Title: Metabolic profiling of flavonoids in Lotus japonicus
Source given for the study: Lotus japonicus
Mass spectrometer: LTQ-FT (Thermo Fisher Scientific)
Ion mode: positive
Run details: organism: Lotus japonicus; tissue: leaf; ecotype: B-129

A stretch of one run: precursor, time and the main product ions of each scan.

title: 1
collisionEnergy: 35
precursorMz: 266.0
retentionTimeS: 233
mzs: [249.0]
intensities: [100]

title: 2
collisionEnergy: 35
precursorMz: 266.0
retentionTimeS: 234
mzs: [249.0]
intensities: [100]

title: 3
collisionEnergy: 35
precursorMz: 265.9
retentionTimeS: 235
mzs: [249.1]
intensities: [100]

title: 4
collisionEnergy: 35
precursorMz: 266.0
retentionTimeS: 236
mzs: [249.1]
intensities: [100]

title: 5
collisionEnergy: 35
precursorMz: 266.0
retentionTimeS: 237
mzs: [249.0]
intensities: [100]

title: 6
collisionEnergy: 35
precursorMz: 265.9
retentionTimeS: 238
mzs: [249.2]
intensities: [100]

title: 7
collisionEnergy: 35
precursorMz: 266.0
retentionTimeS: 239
mzs: [249.1]
intensities: [100]

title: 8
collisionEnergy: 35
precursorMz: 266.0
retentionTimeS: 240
mzs: [249.1]
intensities: [100]

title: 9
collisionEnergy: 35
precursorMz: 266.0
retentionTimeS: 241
mzs: [249.0]
intensities: [100]

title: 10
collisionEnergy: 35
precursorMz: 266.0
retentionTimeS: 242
mzs: [234.1, 236.1, 249.1, 261.2]
intensities: [5, 2, 100, 2]

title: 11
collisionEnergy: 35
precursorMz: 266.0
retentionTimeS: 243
mzs: [191.1, 234.1, 236.2, 249.2, 261.1]
intensities: [3, 10, 4, 100, 5]

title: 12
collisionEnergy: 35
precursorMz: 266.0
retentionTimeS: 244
mzs: [189.1, 191.1, 232.3, 234.2, 236.2, 249.0, 261.2]
intensities: [2, 4, 3, 14, 6, 100, 7]

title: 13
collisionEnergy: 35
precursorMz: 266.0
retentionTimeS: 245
mzs: [189.2, 191.2, 193.1, 230.1, 232.1, 234.1, 235.2, 236.1, 249.0, 261.1]
intensities: [3, 6, 2, 2, 4, 18, 3, 8, 100, 8]

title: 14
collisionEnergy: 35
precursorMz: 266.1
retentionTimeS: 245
mzs: [189.1, 191.2, 193.2, 232.2, 234.1, 235.3, 236.2, 249.0, 261.1]
intensities: [4, 5, 3, 3, 18, 3, 8, 100, 10]

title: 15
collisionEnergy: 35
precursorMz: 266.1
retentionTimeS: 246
mzs: [189.0, 191.2, 193.1, 230.2, 232.2, 234.1, 235.2, 236.1, 249.1, 261.2]
intensities: [4, 8, 2, 3, 6, 21, 2, 10, 100, 11]

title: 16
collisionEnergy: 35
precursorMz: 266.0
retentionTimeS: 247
mzs: [189.1, 191.1, 193.0, 230.1, 232.1, 234.1, 235.1, 236.2, 249.1, 259.2, 261.1]
intensities: [4, 8, 3, 2, 5, 27, 3, 14, 100, 3, 13]

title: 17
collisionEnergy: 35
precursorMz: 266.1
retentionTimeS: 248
mzs: [189.1, 191.1, 193.0, 230.2, 232.1, 234.1, 235.1, 236.1, 249.2, 261.2]
intensities: [3, 7, 3, 2, 5, 21, 2, 10, 100, 12]

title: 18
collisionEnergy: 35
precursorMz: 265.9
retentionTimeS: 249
mzs: [189.1, 191.1, 193.0, 230.1, 232.2, 234.2, 235.2, 236.1, 249.0, 259.2, 261.1]
intensities: [5, 10, 4, 2, 5, 32, 3, 14, 100, 3, 15]

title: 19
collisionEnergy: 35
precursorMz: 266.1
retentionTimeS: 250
mzs: [189.0, 191.1, 193.2, 220.3, 232.1, 234.1, 235.2, 236.2, 249.1, 261.1]
intensities: [4, 9, 3, 3, 5, 28, 2, 12, 100, 16]

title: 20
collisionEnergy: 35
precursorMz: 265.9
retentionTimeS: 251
mzs: [189.1, 191.1, 193.1, 220.1, 230.1, 232.2, 234.1, 235.1, 236.2, 249.1, 259.2, 261.1]
intensities: [4, 11, 3, 3, 3, 7, 36, 4, 13, 100, 3, 19]

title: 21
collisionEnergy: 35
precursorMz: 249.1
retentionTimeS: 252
mzs: [101.0, 115.0, 117.0, 173.0, 174.1, 175.1, 231.0]
intensities: [6, 33, 13, 100, 4, 6, 5]

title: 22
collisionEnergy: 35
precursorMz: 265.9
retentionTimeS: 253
mzs: [189.1, 191.0, 193.2, 220.2, 230.2, 232.2, 234.1, 235.2, 236.2, 249.1, 259.2, 261.2]
intensities: [6, 10, 4, 3, 3, 5, 37, 3, 12, 100, 3, 15]

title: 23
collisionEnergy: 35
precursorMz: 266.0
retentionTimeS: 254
mzs: [189.1, 191.0, 193.1, 220.2, 230.1, 232.2, 234.2, 235.3, 236.2, 249.1, 259.2, 261.1]
intensities: [5, 9, 3, 2, 2, 7, 33, 4, 13, 100, 3, 17]

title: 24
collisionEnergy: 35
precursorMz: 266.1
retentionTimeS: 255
mzs: [189.1, 191.1, 232.3, 234.1, 235.1, 236.2, 249.0, 261.1]
intensities: [3, 8, 5, 24, 3, 12, 100, 14]

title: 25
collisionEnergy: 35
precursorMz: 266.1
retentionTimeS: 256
mzs: [189.1, 191.1, 193.1, 220.2, 230.2, 232.2, 234.1, 235.1, 236.1, 249.0, 259.1, 261.1]
intensities: [3, 8, 2, 2, 2, 5, 27, 3, 10, 100, 2, 14]

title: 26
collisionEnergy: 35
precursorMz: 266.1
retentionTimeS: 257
mzs: [189.0, 191.1, 220.1, 230.2, 232.2, 234.1, 235.1, 236.1, 249.1, 259.2, 261.2]
intensities: [4, 8, 2, 2, 5, 25, 3, 11, 100, 2, 13]

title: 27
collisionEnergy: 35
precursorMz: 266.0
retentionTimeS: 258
mzs: [189.1, 191.0, 220.0, 232.0, 234.1, 235.2, 236.2, 249.0, 259.1, 261.2]
intensities: [4, 6, 2, 4, 23, 3, 10, 100, 2, 11]

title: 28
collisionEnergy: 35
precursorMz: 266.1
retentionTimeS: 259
mzs: [189.0, 191.1, 193.2, 220.1, 230.2, 232.1, 234.1, 235.2, 236.2, 249.0, 260.6, 261.2]
intensities: [5, 9, 3, 2, 3, 5, 24, 3, 10, 100, 2, 12]

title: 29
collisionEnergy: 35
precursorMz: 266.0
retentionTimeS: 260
mzs: [189.1, 191.1, 232.3, 234.2, 235.2, 236.2, 249.1, 261.1]
intensities: [4, 7, 3, 24, 3, 9, 100, 11]

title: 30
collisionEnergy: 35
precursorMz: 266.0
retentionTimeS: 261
mzs: [189.1, 191.0, 193.2, 220.3, 230.1, 232.3, 234.1, 235.1, 236.1, 249.0, 259.2, 261.1]
intensities: [5, 10, 3, 2, 2, 6, 27, 3, 11, 100, 3, 14]

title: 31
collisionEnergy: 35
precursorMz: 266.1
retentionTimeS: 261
mzs: [189.2, 191.0, 193.2, 220.2, 230.2, 232.1, 234.1, 235.2, 236.2, 249.0, 261.1]
intensities: [3, 8, 3, 3, 2, 4, 25, 3, 14, 100, 11]

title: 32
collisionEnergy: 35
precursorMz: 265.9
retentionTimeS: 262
mzs: [189.2, 191.1, 193.0, 220.1, 230.1, 232.1, 234.1, 235.1, 236.2, 249.1, 259.2, 261.3]
intensities: [4, 10, 3, 3, 3, 5, 28, 4, 12, 100, 2, 14]

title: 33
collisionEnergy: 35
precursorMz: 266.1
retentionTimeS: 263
mzs: [189.0, 191.1, 193.3, 232.1, 234.1, 235.3, 236.3, 249.0, 261.1]
intensities: [4, 7, 2, 5, 25, 3, 11, 100, 16]

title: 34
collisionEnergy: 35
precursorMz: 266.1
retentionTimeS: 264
mzs: [189.1, 191.1, 193.1, 220.0, 230.1, 232.2, 234.1, 235.1, 236.2, 249.1, 261.0]
intensities: [3, 6, 2, 2, 2, 5, 23, 3, 9, 100, 11]

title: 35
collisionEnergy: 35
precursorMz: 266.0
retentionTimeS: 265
mzs: [189.0, 191.2, 193.1, 230.2, 232.0, 234.1, 235.2, 236.2, 249.1, 261.2]
intensities: [4, 8, 3, 2, 6, 24, 3, 11, 100, 12]

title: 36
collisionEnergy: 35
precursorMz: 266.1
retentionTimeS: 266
mzs: [189.0, 191.0, 193.0, 220.2, 230.2, 232.1, 234.1, 235.2, 236.2, 249.2, 261.2]
intensities: [4, 7, 3, 2, 2, 5, 26, 3, 11, 100, 16]

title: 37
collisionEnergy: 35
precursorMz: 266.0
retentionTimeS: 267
mzs: [189.0, 191.1, 193.2, 220.1, 230.2, 232.2, 234.1, 235.2, 236.2, 249.1, 261.1]
intensities: [3, 9, 3, 2, 3, 4, 26, 4, 11, 100, 12]

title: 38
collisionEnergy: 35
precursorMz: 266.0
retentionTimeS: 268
mzs: [189.1, 191.2, 193.1, 220.2, 232.1, 234.1, 235.1, 236.2, 249.1, 259.1, 261.1]
intensities: [3, 7, 3, 2, 4, 26, 4, 11, 100, 2, 14]

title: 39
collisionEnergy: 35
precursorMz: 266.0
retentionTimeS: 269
mzs: [189.0, 191.1, 220.2, 232.1, 234.2, 235.2, 236.3, 249.0, 259.1, 261.2]
intensities: [4, 10, 3, 6, 28, 3, 11, 100, 2, 14]

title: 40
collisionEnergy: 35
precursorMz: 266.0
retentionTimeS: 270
mzs: [191.0, 193.2, 232.0, 234.1, 236.3, 249.1, 261.2]
intensities: [6, 2, 4, 20, 8, 100, 9]

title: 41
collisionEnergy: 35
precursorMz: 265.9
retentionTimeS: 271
mzs: [189.1, 191.0, 193.1, 220.1, 230.1, 232.2, 234.1, 235.2, 236.1, 249.1, 261.2]
intensities: [5, 9, 3, 3, 2, 6, 32, 4, 13, 100, 15]

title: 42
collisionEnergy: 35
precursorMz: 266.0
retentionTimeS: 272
mzs: [189.1, 191.1, 193.1, 230.2, 232.2, 234.2, 235.3, 236.2, 249.0, 261.2]
intensities: [4, 8, 4, 3, 4, 24, 4, 9, 100, 13]

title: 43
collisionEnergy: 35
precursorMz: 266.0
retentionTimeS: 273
mzs: [189.0, 191.1, 232.2, 234.2, 235.2, 236.2, 249.0, 259.1, 261.1]
intensities: [3, 6, 3, 17, 3, 8, 100, 2, 11]

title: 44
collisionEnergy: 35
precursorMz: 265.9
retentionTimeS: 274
mzs: [189.1, 191.1, 193.2, 230.1, 232.1, 234.1, 235.2, 236.1, 249.1, 261.1]
intensities: [4, 7, 4, 3, 6, 25, 3, 11, 100, 13]

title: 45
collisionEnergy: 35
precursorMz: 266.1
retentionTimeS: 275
mzs: [189.1, 191.0, 193.2, 230.3, 232.1, 234.2, 235.1, 236.2, 249.2, 261.2]
intensities: [3, 7, 4, 2, 3, 19, 3, 9, 100, 10]

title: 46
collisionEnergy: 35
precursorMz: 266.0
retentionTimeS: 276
mzs: [189.1, 191.1, 193.2, 220.1, 232.2, 234.2, 235.2, 236.2, 249.0, 261.2]
intensities: [2, 6, 3, 2, 4, 19, 3, 8, 100, 10]

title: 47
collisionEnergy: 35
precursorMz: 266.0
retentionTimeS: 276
mzs: [189.2, 191.2, 232.1, 234.1, 235.2, 236.2, 249.1, 261.1]
intensities: [3, 6, 4, 19, 2, 8, 100, 9]

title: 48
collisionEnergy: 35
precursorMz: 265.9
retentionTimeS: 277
mzs: [189.1, 191.1, 193.2, 230.1, 232.2, 234.1, 235.2, 236.2, 249.1, 261.2]
intensities: [4, 7, 3, 2, 4, 23, 2, 10, 100, 13]

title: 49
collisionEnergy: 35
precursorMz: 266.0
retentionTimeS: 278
mzs: [189.0, 191.0, 193.2, 220.1, 230.2, 232.2, 234.1, 235.3, 236.2, 249.1, 261.1]
intensities: [4, 6, 2, 3, 2, 5, 21, 3, 11, 100, 11]

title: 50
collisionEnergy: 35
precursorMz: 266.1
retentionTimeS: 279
mzs: [189.0, 191.1, 193.1, 220.1, 223.9, 225.0, 230.1, 232.1, 234.1, 235.2, 236.2, 249.0, 259.2, 261.1]
intensities: [6, 8, 3, 3, 5, 2, 3, 5, 31, 3, 15, 100, 2, 16]

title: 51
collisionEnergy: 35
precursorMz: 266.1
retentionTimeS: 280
mzs: [189.1, 191.1, 193.1, 220.2, 223.9, 224.9, 226.1, 230.1, 232.2, 233.4, 234.1, 235.1, 236.1, 241.8, 249.1, 259.1, 261.2]
intensities: [5, 10, 3, 4, 12, 5, 3, 3, 7, 2, 36, 4, 13, 2, 100, 3, 18]

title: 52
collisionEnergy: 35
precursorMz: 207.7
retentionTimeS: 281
mzs: [89.0, 101.1, 133.1, 134.1, 137.0, 145.1, 146.1, 151.0, 152.2, 163.1, 166.9, 177.1, 178.1, 189.1, 191.1]
intensities: [27, 2, 47, 3, 4, 27, 3, 100, 8, 3, 27, 28, 2, 7, 18]

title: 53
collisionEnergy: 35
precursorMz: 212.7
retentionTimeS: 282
mzs: [166.8, 171.2, 172.0]
intensities: [100, 2, 11]

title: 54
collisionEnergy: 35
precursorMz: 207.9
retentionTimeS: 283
mzs: [89.1, 101.1, 133.2, 134.2, 137.1, 145.1, 146.1, 151.0, 152.2, 163.2, 166.9, 177.1, 178.0, 189.2, 191.2, 192.2, 202.1, 204.1, 208.2]
intensities: [23, 2, 47, 4, 8, 30, 3, 100, 7, 2, 64, 43, 2, 9, 32, 3, 3, 5, 2]

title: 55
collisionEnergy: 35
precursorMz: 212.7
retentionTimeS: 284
mzs: [166.9, 171.9]
intensities: [100, 11]

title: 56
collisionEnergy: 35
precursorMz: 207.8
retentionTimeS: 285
mzs: [89.1, 101.1, 132.5, 133.2, 134.0, 137.1, 145.2, 146.2, 151.0, 152.1, 163.0, 166.8, 177.1, 178.0, 189.1, 190.2, 191.0, 192.0, 202.1, 204.1, 208.1]
intensities: [24, 2, 2, 44, 4, 8, 27, 3, 91, 6, 6, 100, 70, 5, 12, 2, 48, 4, 3, 5, 2]

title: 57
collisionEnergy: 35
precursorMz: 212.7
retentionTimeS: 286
mzs: [166.8, 171.9]
intensities: [100, 13]

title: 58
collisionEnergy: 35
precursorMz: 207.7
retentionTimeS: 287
mzs: [89.1, 101.1, 133.1, 134.1, 137.1, 139.1, 145.0, 146.1, 151.0, 152.1, 163.1, 166.3, 167.0, 177.1, 178.0, 186.8, 189.0, 190.4, 191.1, 192.0, 202.1, 204.1]
intensities: [26, 2, 52, 4, 11, 2, 30, 3, 100, 7, 3, 12, 98, 98, 7, 3, 21, 4, 65, 3, 4, 9]

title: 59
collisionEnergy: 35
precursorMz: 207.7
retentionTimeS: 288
mzs: [88.9, 133.1, 134.1, 137.0, 139.0, 145.2, 151.0, 152.1, 163.0, 166.3, 167.0, 177.0, 178.1, 186.9, 189.2, 191.1, 192.1, 202.2, 204.0, 208.1]
intensities: [23, 47, 3, 10, 3, 30, 86, 6, 4, 10, 100, 96, 9, 3, 15, 71, 5, 7, 5, 2]

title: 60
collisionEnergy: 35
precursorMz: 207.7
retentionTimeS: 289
mzs: [89.1, 133.1, 134.1, 137.1, 145.1, 146.1, 151.2, 152.2, 163.1, 166.9, 177.0, 178.0, 186.5, 189.0, 191.0, 192.1, 202.1, 204.2, 208.1]
intensities: [21, 41, 3, 13, 25, 2, 78, 5, 5, 100, 89, 8, 3, 14, 65, 4, 4, 11, 4]

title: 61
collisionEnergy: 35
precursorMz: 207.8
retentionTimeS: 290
mzs: [89.0, 133.1, 134.1, 137.1, 139.1, 145.1, 146.2, 151.1, 152.2, 163.1, 166.8, 177.1, 178.1, 186.6, 189.0, 191.0, 192.0, 202.1, 204.0]
intensities: [15, 29, 3, 11, 2, 23, 3, 62, 4, 2, 100, 80, 5, 3, 17, 54, 5, 4, 6]

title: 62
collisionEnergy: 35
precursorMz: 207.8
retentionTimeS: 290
mzs: [89.1, 133.1, 134.2, 137.1, 145.1, 151.1, 152.2, 163.1, 166.8, 177.0, 178.1, 186.7, 189.1, 190.4, 191.2, 192.2, 202.2, 204.2]
intensities: [13, 29, 2, 9, 18, 56, 2, 3, 100, 77, 7, 2, 14, 3, 54, 4, 3, 8]

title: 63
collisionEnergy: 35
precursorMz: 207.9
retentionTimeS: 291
mzs: [89.0, 133.0, 136.9, 139.1, 145.1, 151.0, 152.1, 163.1, 166.9, 177.0, 178.1, 186.7, 189.1, 191.0, 192.2, 202.1, 204.2]
intensities: [13, 25, 7, 2, 15, 44, 3, 3, 100, 57, 4, 3, 11, 46, 3, 4, 8]
